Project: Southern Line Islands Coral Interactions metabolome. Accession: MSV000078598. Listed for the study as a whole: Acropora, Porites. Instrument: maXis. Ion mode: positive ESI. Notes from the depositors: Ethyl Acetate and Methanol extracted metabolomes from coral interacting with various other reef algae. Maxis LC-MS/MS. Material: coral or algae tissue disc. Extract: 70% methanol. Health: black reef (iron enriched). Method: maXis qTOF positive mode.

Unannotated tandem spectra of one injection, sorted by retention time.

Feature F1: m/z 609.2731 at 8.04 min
Masse 609.270 Int. 100.0
Masse 591.269 Int. 74.9
Masse 179.111 Int. 38.4
Masse 347.284 Int. 38.4
Masse 559.227 Int. 38.4
Masse 172.058 Int. 35.2
Masse 476.263 Int. 34.0
Masse 353.109 Int. 33.3
Masse 105.072 Int. 31.4
Masse 375.200 Int. 31.4
Masse 415.238 Int. 30.8
Masse 147.115 Int. 30.2
Masse 218.160 Int. 30.2
Masse 512.209 Int. 28.9
Masse 607.295 Int. 28.9
Masse 194.162 Int. 27.7
Masse 309.150 Int. 27.7
Masse 543.204 Int. 27.7
Masse 387.250 Int. 27.1
Masse 563.273 Int. 26.4
Masse 606.329 Int. 26.4
Masse 185.134 Int. 25.8

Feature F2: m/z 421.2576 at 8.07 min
Masse 153.054 Int. 100.0
Masse 171.063 Int. 70.1
Masse 421.254 Int. 61.5
Masse 309.129 Int. 53.5
Masse 419.277 Int. 36.9
Masse 137.138 Int. 30.0
Masse 154.061 Int. 30.0
Masse 207.129 Int. 29.4
Masse 311.147 Int. 28.3
Masse 123.082 Int. 26.7
Masse 249.134 Int. 26.7
Masse 328.206 Int. 26.2
Masse 169.027 Int. 25.1
Masse 191.101 Int. 25.1
Masse 195.003 Int. 24.6
Masse 251.117 Int. 24.6
Masse 361.224 Int. 24.6
Masse 371.246 Int. 24.6
Masse 148.947 Int. 24.1
Masse 181.084 Int. 24.1
Masse 219.131 Int. 24.1
Masse 291.169 Int. 24.1

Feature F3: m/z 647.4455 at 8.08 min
Masse 335.217 Int. 100.0
Masse 343.189 Int. 22.5
Masse 336.224 Int. 19.4
Masse 361.218 Int. 14.8
Masse 223.093 Int. 14.6
Masse 645.420 Int. 14.6
Masse 288.918 Int. 13.5
Masse 135.005 Int. 12.3
Masse 337.225 Int. 11.3
Masse 295.159 Int. 10.0
Masse 333.302 Int. 10.0
Masse 362.270 Int. 9.8
Masse 644.496 Int. 9.8
Masse 336.124 Int. 9.6
Masse 587.405 Int. 9.4
Masse 512.797 Int. 9.2
Masse 587.340 Int. 9.2
Masse 647.448 Int. 9.2
Masse 345.161 Int. 8.8
Masse 447.310 Int. 8.8
Masse 475.307 Int. 8.8
Masse 611.371 Int. 8.8

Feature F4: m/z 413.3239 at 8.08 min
Masse 413.321 Int. 100.0
Masse 153.054 Int. 25.4
Masse 149.137 Int. 17.7
Masse 318.106 Int. 17.7
Masse 91.065 Int. 15.4
Masse 109.102 Int. 15.4
Masse 175.110 Int. 15.4
Masse 107.045 Int. 15.1
Masse 138.070 Int. 14.8
Masse 112.994 Int. 14.5
Masse 226.900 Int. 14.1
Masse 232.929 Int. 13.8
Masse 305.173 Int. 13.2
Masse 121.098 Int. 12.9
Masse 241.067 Int. 12.9
Masse 370.878 Int. 12.9
Masse 197.121 Int. 12.5
Masse 223.093 Int. 12.5
Masse 225.111 Int. 12.5
Masse 411.687 Int. 12.5
Masse 123.112 Int. 12.2
Masse 127.039 Int. 12.2

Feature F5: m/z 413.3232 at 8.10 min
Masse 413.319 Int. 100.0
Masse 161.133 Int. 30.7
Masse 137.137 Int. 22.0
Masse 137.094 Int. 20.5
Masse 303.227 Int. 20.1
Masse 249.118 Int. 19.7
Masse 125.057 Int. 19.3
Masse 258.273 Int. 19.3
Masse 225.155 Int. 18.6
Masse 371.165 Int. 18.6
Masse 312.250 Int. 18.2
Masse 403.222 Int. 17.8
Masse 139.002 Int. 17.4
Masse 227.110 Int. 17.4
Masse 173.090 Int. 16.7
Masse 177.162 Int. 16.7
Masse 283.195 Int. 16.7
Masse 385.266 Int. 16.7
Masse 369.210 Int. 16.3
Masse 145.064 Int. 15.9
Masse 163.082 Int. 15.9
Masse 151.144 Int. 15.5

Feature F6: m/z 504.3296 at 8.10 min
Masse 504.333 Int. 100.0
Masse 502.322 Int. 67.7
Masse 391.314 Int. 66.2
Masse 236.123 Int. 63.1
Masse 392.201 Int. 59.4
Masse 254.135 Int. 58.6
Masse 501.275 Int. 49.6
Masse 404.318 Int. 46.6
Masse 251.165 Int. 45.1
Masse 391.213 Int. 45.1
Masse 165.050 Int. 44.4
Masse 161.103 Int. 42.8
Masse 191.062 Int. 42.8
Masse 279.124 Int. 42.8
Masse 501.368 Int. 42.8
Masse 95.089 Int. 40.6
Masse 372.205 Int. 40.6
Masse 197.081 Int. 39.8
Masse 389.250 Int. 38.4
Masse 207.031 Int. 37.6
Masse 255.113 Int. 37.6
Masse 277.145 Int. 37.6

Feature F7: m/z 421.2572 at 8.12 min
Masse 419.274 Int. 100.0
Masse 153.053 Int. 61.2
Masse 319.196 Int. 30.8
Masse 421.254 Int. 27.4
Masse 169.016 Int. 21.7
Masse 171.139 Int. 21.1
Masse 154.052 Int. 20.7
Masse 155.018 Int. 20.7
Masse 125.060 Int. 20.1
Masse 171.065 Int. 20.1
Masse 197.082 Int. 19.7
Masse 137.054 Int. 19.1
Masse 139.073 Int. 18.7
Masse 155.078 Int. 17.4
Masse 237.113 Int. 17.1
Masse 239.167 Int. 17.1
Masse 287.151 Int. 17.1
Masse 121.104 Int. 16.4
Masse 173.009 Int. 16.4
Masse 238.067 Int. 16.4
Masse 138.079 Int. 15.7
Masse 311.207 Int. 15.7

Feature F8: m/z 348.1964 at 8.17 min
Masse 219.172 Int. 100.0
Masse 317.134 Int. 48.1
Masse 179.143 Int. 42.0
Masse 173.095 Int. 38.2
Masse 123.119 Int. 37.4
Masse 285.219 Int. 37.4
Masse 335.152 Int. 37.4
Masse 237.162 Int. 36.6
Masse 252.979 Int. 36.6
Masse 161.095 Int. 35.9
Masse 174.100 Int. 35.1
Masse 58.936 Int. 34.4
Masse 149.127 Int. 33.6
Masse 289.246 Int. 33.6
Masse 346.276 Int. 33.6
Masse 109.102 Int. 32.8
Masse 209.009 Int. 32.1
Masse 145.098 Int. 30.5
Masse 163.087 Int. 30.5
Masse 203.146 Int. 29.8
Masse 346.255 Int. 29.8
Masse 212.894 Int. 29.0

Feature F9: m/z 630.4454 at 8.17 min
Masse 186.124 Int. 100.0
Masse 117.091 Int. 88.1
Masse 389.261 Int. 65.3
Masse 627.435 Int. 64.4
Masse 447.213 Int. 62.4
Masse 393.190 Int. 58.4
Masse 273.184 Int. 57.4
Masse 391.247 Int. 56.4
Masse 157.100 Int. 54.4
Masse 273.276 Int. 54.4
Masse 333.295 Int. 54.4
Masse 235.088 Int. 52.5
Masse 288.923 Int. 52.5
Masse 336.227 Int. 51.5
Masse 504.458 Int. 51.5
Masse 505.333 Int. 50.5
Masse 277.140 Int. 49.5
Masse 101.063 Int. 48.5
Masse 377.320 Int. 48.5
Masse 244.162 Int. 47.5
Masse 275.150 Int. 47.5
Masse 355.134 Int. 47.5

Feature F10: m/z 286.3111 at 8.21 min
Masse 124.115 Int. 100.0
Masse 184.112 Int. 91.4
Masse 224.147 Int. 89.7
Masse 95.083 Int. 87.9
Masse 163.031 Int. 87.9
Masse 191.074 Int. 82.8
Masse 165.122 Int. 81.0
Masse 175.084 Int. 81.0
Masse 183.033 Int. 79.3
Masse 205.089 Int. 79.3
Masse 155.038 Int. 74.2
Masse 146.071 Int. 70.7
Masse 161.138 Int. 69.0
Masse 225.039 Int. 63.8
Masse 198.123 Int. 62.1
Masse 97.099 Int. 58.6
Masse 150.946 Int. 58.6
Masse 169.055 Int. 58.6
Masse 187.026 Int. 58.6
Masse 233.079 Int. 56.9
Masse 109.100 Int. 53.4
Masse 229.935 Int. 53.4

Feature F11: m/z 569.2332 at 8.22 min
Masse 569.227 Int. 100.0
Masse 352.817 Int. 32.6
Masse 164.075 Int. 32.0
Masse 169.133 Int. 28.7
Masse 255.082 Int. 28.7
Masse 307.162 Int. 28.7
Masse 455.300 Int. 28.7
Masse 129.961 Int. 28.1
Masse 267.116 Int. 28.1
Masse 423.245 Int. 28.1
Masse 115.077 Int. 26.4
Masse 121.105 Int. 26.4
Masse 138.098 Int. 26.4
Masse 286.154 Int. 26.4
Masse 371.278 Int. 26.4
Masse 502.364 Int. 26.4
Masse 159.093 Int. 25.9
Masse 252.131 Int. 25.9
Masse 321.138 Int. 25.9
Masse 376.890 Int. 25.9
Masse 390.315 Int. 25.9
Masse 213.107 Int. 25.3

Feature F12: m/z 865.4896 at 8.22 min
Masse 553.260 Int. 100.0
Masse 554.255 Int. 81.4
Masse 862.664 Int. 24.7
Masse 99.082 Int. 22.0
Masse 329.188 Int. 22.0
Masse 517.333 Int. 21.6
Masse 465.234 Int. 20.5
Masse 405.244 Int. 20.1
Masse 545.986 Int. 18.9
Masse 749.764 Int. 18.9
Masse 137.092 Int. 18.2
Masse 115.071 Int. 17.8
Masse 261.077 Int. 17.8
Masse 183.138 Int. 17.4
Masse 451.247 Int. 17.0
Masse 491.079 Int. 17.0
Masse 516.311 Int. 17.0
Masse 539.328 Int. 17.0
Masse 712.892 Int. 16.6
Masse 226.948 Int. 16.2
Masse 335.188 Int. 15.8
Masse 399.300 Int. 15.8

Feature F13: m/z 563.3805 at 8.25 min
Masse 561.367 Int. 100.0
Masse 563.379 Int. 87.8
Masse 251.129 Int. 73.3
Masse 250.184 Int. 42.0
Masse 350.280 Int. 41.2
Masse 226.945 Int. 39.7
Masse 245.080 Int. 39.7
Masse 307.159 Int. 39.7
Masse 443.329 Int. 39.7
Masse 308.248 Int. 38.9
Masse 475.345 Int. 38.2
Masse 123.115 Int. 35.9
Masse 410.260 Int. 35.9
Masse 475.308 Int. 35.9
Masse 190.118 Int. 35.1
Masse 221.178 Int. 34.4
Masse 239.128 Int. 34.4
Masse 257.233 Int. 34.4
Masse 471.419 Int. 34.4
Masse 477.241 Int. 34.4
Masse 545.349 Int. 34.4
Masse 249.106 Int. 33.6

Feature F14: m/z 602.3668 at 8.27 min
Masse 602.365 Int. 100.0
Masse 335.221 Int. 91.5
Masse 430.220 Int. 39.4
Masse 292.155 Int. 38.8
Masse 291.115 Int. 37.8
Masse 336.221 Int. 35.6
Masse 543.366 Int. 34.6
Masse 279.121 Int. 30.3
Masse 355.161 Int. 27.7
Masse 109.101 Int. 26.6
Masse 117.086 Int. 26.6
Masse 394.229 Int. 26.6
Masse 291.238 Int. 25.5
Masse 282.152 Int. 25.0
Masse 350.253 Int. 25.0
Masse 279.089 Int. 24.5
Masse 389.277 Int. 24.5
Masse 403.211 Int. 24.5
Masse 305.260 Int. 23.9
Masse 540.294 Int. 23.9
Masse 261.153 Int. 23.4
Masse 331.177 Int. 23.4

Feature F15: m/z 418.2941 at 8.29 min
Masse 290.203 Int. 100.0
Masse 183.119 Int. 96.7
Masse 257.139 Int. 65.6
Masse 184.141 Int. 63.3
Masse 293.109 Int. 62.2
Masse 179.141 Int. 60.0
Masse 192.134 Int. 60.0
Masse 155.065 Int. 54.4
Masse 221.174 Int. 54.4
Masse 302.900 Int. 54.4
Masse 98.979 Int. 53.3
Masse 230.926 Int. 53.3
Masse 153.054 Int. 52.2
Masse 171.064 Int. 52.2
Masse 233.164 Int. 52.2
Masse 329.278 Int. 51.1
Masse 381.257 Int. 50.0
Masse 235.125 Int. 48.9
Masse 241.995 Int. 48.9
Masse 261.144 Int. 48.9
Masse 289.168 Int. 48.9
Masse 293.137 Int. 48.9

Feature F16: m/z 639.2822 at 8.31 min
Masse 639.277 Int. 100.0
Masse 552.267 Int. 79.4
Masse 553.274 Int. 66.2
Masse 637.311 Int. 44.1
Masse 581.244 Int. 39.7
Masse 579.267 Int. 38.2
Masse 607.253 Int. 33.8
Masse 307.142 Int. 30.4
Masse 348.293 Int. 28.4
Masse 375.246 Int. 28.4
Masse 608.311 Int. 28.4
Masse 402.352 Int. 27.0
Masse 164.080 Int. 26.5
Masse 281.166 Int. 26.5
Masse 222.188 Int. 26.0
Masse 521.684 Int. 25.5
Masse 313.223 Int. 25.0
Masse 164.925 Int. 24.5
Masse 303.177 Int. 24.5
Masse 421.241 Int. 24.5
Masse 351.241 Int. 23.5
Masse 581.135 Int. 23.5

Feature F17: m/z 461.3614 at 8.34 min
Masse 459.351 Int. 100.0
Masse 461.355 Int. 94.0
Masse 319.229 Int. 60.6
Masse 443.342 Int. 59.6
Masse 165.090 Int. 57.6
Masse 195.098 Int. 54.6
Masse 258.143 Int. 54.6
Masse 353.184 Int. 54.6
Masse 331.264 Int. 52.5
Masse 351.165 Int. 51.5
Masse 459.414 Int. 51.5
Masse 121.107 Int. 50.5
Masse 373.386 Int. 49.5
Masse 381.324 Int. 48.5
Masse 317.251 Int. 47.5
Masse 443.356 Int. 47.5
Masse 163.151 Int. 46.5
Masse 177.094 Int. 46.5
Masse 253.103 Int. 46.5
Masse 373.347 Int. 46.5
Masse 140.995 Int. 45.5
Masse 374.325 Int. 45.5

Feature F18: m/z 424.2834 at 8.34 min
Masse 331.210 Int. 100.0
Masse 313.210 Int. 96.9
Masse 295.195 Int. 74.5
Masse 207.136 Int. 59.2
Masse 332.214 Int. 59.2
Masse 325.246 Int. 55.1
Masse 253.145 Int. 54.1
Masse 411.172 Int. 53.1
Masse 123.082 Int. 52.1
Masse 203.152 Int. 52.1
Masse 228.164 Int. 51.0
Masse 97.065 Int. 47.9
Masse 135.119 Int. 47.9
Masse 176.956 Int. 47.9
Masse 185.131 Int. 47.9
Masse 209.079 Int. 47.9
Masse 270.058 Int. 46.9
Masse 349.174 Int. 46.9
Masse 167.033 Int. 45.9
Masse 189.123 Int. 45.9
Masse 421.206 Int. 45.9
Masse 173.093 Int. 44.9

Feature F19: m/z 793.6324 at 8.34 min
Masse 221.174 Int. 100.0
Masse 251.179 Int. 76.1
Masse 250.179 Int. 69.5
Masse 408.310 Int. 53.0
Masse 266.170 Int. 37.5
Masse 407.193 Int. 33.3
Masse 239.202 Int. 31.4
Masse 236.159 Int. 30.5
Masse 790.431 Int. 27.2
Masse 408.197 Int. 25.3
Masse 364.289 Int. 23.9
Masse 433.370 Int. 23.5
Masse 178.117 Int. 23.0
Masse 220.171 Int. 23.0
Masse 309.168 Int. 23.0
Masse 252.935 Int. 22.1
Masse 791.532 Int. 22.1
Masse 406.286 Int. 21.6
Masse 561.441 Int. 21.6
Masse 205.126 Int. 20.7
Masse 404.339 Int. 20.7
Masse 410.316 Int. 20.7

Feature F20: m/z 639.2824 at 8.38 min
Masse 552.271 Int. 100.0
Masse 639.282 Int. 77.2
Masse 553.276 Int. 35.4
Masse 552.362 Int. 24.3
Masse 554.302 Int. 21.0
Masse 608.257 Int. 17.7
Masse 636.389 Int. 17.4
Masse 359.752 Int. 16.5
Masse 193.156 Int. 16.2
Masse 515.402 Int. 15.3
Masse 407.334 Int. 15.0
Masse 209.073 Int. 14.7
Masse 235.089 Int. 14.4
Masse 184.066 Int. 14.1
Masse 637.496 Int. 14.1
Masse 107.088 Int. 13.8
Masse 595.424 Int. 13.8
Masse 99.092 Int. 13.5
Masse 524.265 Int. 13.5
Masse 606.867 Int. 13.5
Masse 139.078 Int. 13.2
Masse 257.073 Int. 13.2

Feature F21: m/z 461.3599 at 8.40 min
Masse 443.345 Int. 100.0
Masse 401.309 Int. 86.5
Masse 277.179 Int. 68.7
Masse 333.271 Int. 60.4
Masse 459.345 Int. 57.3
Masse 109.106 Int. 54.2
Masse 202.968 Int. 52.1
Masse 232.134 Int. 50.0
Masse 117.089 Int. 49.0
Masse 217.138 Int. 49.0
Masse 105.033 Int. 47.9
Masse 191.101 Int. 47.9
Masse 245.186 Int. 47.9
Masse 278.147 Int. 47.9
Masse 405.172 Int. 47.9
Masse 444.354 Int. 46.9
Masse 58.007 Int. 45.8
Masse 333.095 Int. 45.8
Masse 393.226 Int. 45.8
Masse 223.097 Int. 44.8
Masse 236.923 Int. 44.8
Masse 319.225 Int. 44.8

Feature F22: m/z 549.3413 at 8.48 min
Masse 549.339 Int. 100.0
Masse 489.318 Int. 34.9
Masse 378.234 Int. 26.9
Masse 547.390 Int. 23.6
Masse 521.255 Int. 19.6
Masse 419.184 Int. 19.1
Masse 529.391 Int. 19.1
Masse 313.215 Int. 17.8
Masse 331.215 Int. 16.7
Masse 490.324 Int. 16.4
Masse 322.165 Int. 15.6
Masse 261.895 Int. 14.4
Masse 207.075 Int. 14.0
Masse 437.214 Int. 14.0
Masse 267.172 Int. 13.5
Masse 377.188 Int. 13.5
Masse 219.155 Int. 13.3
Masse 324.148 Int. 13.3
Masse 476.239 Int. 13.1
Masse 546.490 Int. 13.1
Masse 430.293 Int. 12.7
Masse 285.226 Int. 12.4

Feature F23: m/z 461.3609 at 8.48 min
Masse 459.343 Int. 100.0
Masse 459.231 Int. 46.2
Masse 459.299 Int. 44.2
Masse 459.286 Int. 42.1
Masse 443.344 Int. 39.6
Masse 181.050 Int. 38.1
Masse 153.991 Int. 31.0
Masse 259.135 Int. 28.9
Masse 399.352 Int. 28.9
Masse 359.194 Int. 27.4
Masse 403.200 Int. 26.9
Masse 352.211 Int. 26.4
Masse 378.171 Int. 26.4
Masse 125.102 Int. 25.9
Masse 278.161 Int. 25.9
Masse 235.139 Int. 24.9
Masse 401.194 Int. 24.9
Masse 149.096 Int. 24.4
Masse 193.082 Int. 24.4
Masse 379.150 Int. 24.4
Masse 121.098 Int. 23.9
Masse 137.136 Int. 23.4

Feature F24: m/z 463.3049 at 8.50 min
Masse 463.298 Int. 100.0
Masse 149.093 Int. 50.0
Masse 461.256 Int. 46.6
Masse 461.361 Int. 34.3
Masse 461.286 Int. 30.9
Masse 443.345 Int. 30.4
Masse 461.320 Int. 29.9
Masse 233.128 Int. 27.9
Masse 250.142 Int. 27.4
Masse 307.159 Int. 26.0
Masse 98.104 Int. 25.0
Masse 211.165 Int. 25.0
Masse 97.066 Int. 24.0
Masse 243.212 Int. 24.0
Masse 362.279 Int. 24.0
Masse 193.016 Int. 23.5
Masse 207.129 Int. 23.5
Masse 111.076 Int. 23.0
Masse 123.115 Int. 23.0
Masse 157.012 Int. 23.0
Masse 139.151 Int. 22.5
Masse 219.127 Int. 22.5

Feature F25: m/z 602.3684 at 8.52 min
Masse 602.368 Int. 100.0
Masse 542.348 Int. 35.4
Masse 543.374 Int. 22.2
Masse 292.154 Int. 18.8
Masse 246.152 Int. 18.6
Masse 483.313 Int. 14.3
Masse 223.112 Int. 12.4
Masse 231.205 Int. 12.0
Masse 600.365 Int. 12.0
Masse 409.290 Int. 11.8
Masse 536.735 Int. 11.8
Masse 284.263 Int. 11.4
Masse 181.084 Int. 11.2
Masse 533.944 Int. 11.0
Masse 284.295 Int. 10.8
Masse 374.146 Int. 10.8
Masse 387.270 Int. 10.6
Masse 405.221 Int. 10.6
Masse 391.240 Int. 10.4
Masse 329.120 Int. 10.1
Masse 347.080 Int. 10.1
Masse 374.307 Int. 10.1

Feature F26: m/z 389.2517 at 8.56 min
Masse 389.250 Int. 100.0
Masse 387.237 Int. 44.9
Masse 305.236 Int. 25.7
Masse 159.873 Int. 22.4
Masse 149.027 Int. 20.8
Masse 186.838 Int. 20.4
Masse 179.160 Int. 20.0
Masse 207.140 Int. 19.2
Masse 229.043 Int. 19.2
Masse 334.139 Int. 18.8
Masse 121.102 Int. 18.4
Masse 157.099 Int. 18.0
Masse 195.098 Int. 18.0
Masse 347.139 Int. 18.0
Masse 332.221 Int. 17.6
Masse 95.084 Int. 16.7
Masse 244.171 Int. 16.7
Masse 167.099 Int. 16.3
Masse 279.192 Int. 16.3
Masse 239.097 Int. 15.5
Masse 175.073 Int. 15.1
Masse 341.245 Int. 15.1

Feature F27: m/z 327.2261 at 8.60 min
Masse 284.294 Int. 100.0
Masse 299.106 Int. 30.7
Masse 310.314 Int. 27.9
Masse 154.115 Int. 27.4
Masse 269.925 Int. 26.8
Masse 121.105 Int. 25.7
Masse 266.184 Int. 25.1
Masse 125.089 Int. 24.6
Masse 135.119 Int. 24.6
Masse 186.097 Int. 24.6
Masse 114.091 Int. 22.4
Masse 109.063 Int. 21.8
Masse 109.106 Int. 21.8
Masse 171.101 Int. 21.8
Masse 285.297 Int. 21.8
Masse 151.008 Int. 21.2
Masse 171.078 Int. 20.7
Masse 117.956 Int. 20.1
Masse 155.038 Int. 19.6
Masse 288.960 Int. 19.6
Masse 172.173 Int. 19.0
Masse 185.116 Int. 19.0

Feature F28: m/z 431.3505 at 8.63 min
Masse 431.352 Int. 100.0
Masse 327.223 Int. 54.0
Masse 251.125 Int. 39.6
Masse 394.317 Int. 36.0
Masse 107.046 Int. 34.5
Masse 260.079 Int. 34.5
Masse 415.242 Int. 34.5
Masse 429.345 Int. 34.5
Masse 107.087 Int. 33.8
Masse 351.708 Int. 33.8
Masse 428.322 Int. 33.8
Masse 193.093 Int. 33.1
Masse 306.263 Int. 32.4
Masse 343.224 Int. 32.4
Masse 124.047 Int. 31.7
Masse 135.038 Int. 31.7
Masse 158.960 Int. 30.9
Masse 218.110 Int. 30.9
Masse 116.053 Int. 30.2
Masse 99.042 Int. 29.5
Masse 138.991 Int. 29.5
Masse 275.093 Int. 29.5

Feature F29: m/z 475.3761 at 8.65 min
Masse 475.370 Int. 100.0
Masse 473.340 Int. 80.8
Masse 473.402 Int. 60.0
Masse 429.362 Int. 59.1
Masse 119.087 Int. 50.4
Masse 194.967 Int. 47.8
Masse 279.175 Int. 46.1
Masse 361.259 Int. 46.1
Masse 167.069 Int. 44.3
Masse 159.048 Int. 43.5
Masse 151.110 Int. 42.6
Masse 331.181 Int. 40.0
Masse 308.182 Int. 39.1
Masse 457.339 Int. 39.1
Masse 135.056 Int. 38.3
Masse 193.079 Int. 38.3
Masse 203.172 Int. 38.3
Masse 123.075 Int. 37.4
Masse 261.251 Int. 37.4
Masse 138.080 Int. 36.5
Masse 355.289 Int. 36.5
Masse 473.212 Int. 36.5

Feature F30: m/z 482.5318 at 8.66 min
Masse 482.531 Int. 100.0
Masse 480.516 Int. 32.7
Masse 258.276 Int. 25.8
Masse 254.281 Int. 23.5
Masse 464.514 Int. 21.8
Masse 479.282 Int. 20.9
Masse 425.191 Int. 20.1
Masse 465.520 Int. 20.1
Masse 296.359 Int. 18.3
Masse 219.137 Int. 18.1
Masse 111.082 Int. 15.8
Masse 127.118 Int. 15.8
Masse 197.130 Int. 15.8
Masse 448.382 Int. 15.2
Masse 295.189 Int. 14.9
Masse 111.120 Int. 14.6
Masse 128.114 Int. 14.3
Masse 185.140 Int. 14.3
Masse 154.157 Int. 14.0
Masse 165.048 Int. 13.8
Masse 237.111 Int. 13.5
Masse 137.130 Int. 13.2
